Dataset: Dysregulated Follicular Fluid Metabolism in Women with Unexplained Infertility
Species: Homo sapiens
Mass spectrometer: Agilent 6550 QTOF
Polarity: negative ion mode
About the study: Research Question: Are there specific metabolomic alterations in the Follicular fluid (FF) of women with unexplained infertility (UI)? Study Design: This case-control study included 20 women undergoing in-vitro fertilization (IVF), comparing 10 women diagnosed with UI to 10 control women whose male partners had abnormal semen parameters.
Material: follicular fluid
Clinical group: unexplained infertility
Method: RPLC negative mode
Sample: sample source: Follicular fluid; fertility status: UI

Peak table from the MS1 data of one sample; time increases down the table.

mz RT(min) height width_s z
417.235 10.14 5.2e3 31 -
581.428 10.14 4.8e3 25 -
513.351 10.14 4.2e3 24 -
580.392 10.14 4.0e3 27 -
996.711 10.14 3.3e3 18 -
592.295 10.14 3.1e3 24 -
268.990 10.14 2.7e3 40 -
258.994 10.14 2.7e3 39 -
306.993 10.14 2.7e3 101 -
541.003 10.14 2.6e3 92 -
153.865 10.14 2.5e3 37 -
865.014 10.14 2.4e3 18 -
464.996 10.14 2.3e3 74 -
777.013 10.14 2.3e3 38 -
833.011 10.14 2.2e3 27 -
385.306 10.18 6.2e3 20 -
583.450 10.18 5.5e3 31 -
431.344 10.18 5.1e3 21 -
497.359 10.18 4.6e3 13 -
667.506 10.18 4.6e3 12 -
659.539 10.18 4.3e3 12 -
552.303 10.18 4.0e3 44 -
507.397 10.18 3.3e3 18 -
230.984 10.18 3.2e3 112 -
298.992 10.18 3.2e3 66 -
348.993 10.18 3.2e3 55 -
380.993 10.18 3.1e3 125 -
579.419 10.18 3.1e3 21 -
440.993 10.18 3.1e3 125 -
428.994 10.18 3.0e3 44 -
414.996 10.18 3.0e3 99 -
465.236 10.18 3.0e3 15 -
310.991 10.18 2.9e3 95 -
384.993 10.18 2.9e3 51 -
487.000 10.18 2.7e3 92 -
406.996 10.18 2.5e3 47 -
360.992 10.18 2.5e3 139 -
326.989 10.18 2.5e3 56 -
534.997 10.18 2.4e3 46 -
470.996 10.18 2.4e3 44 -
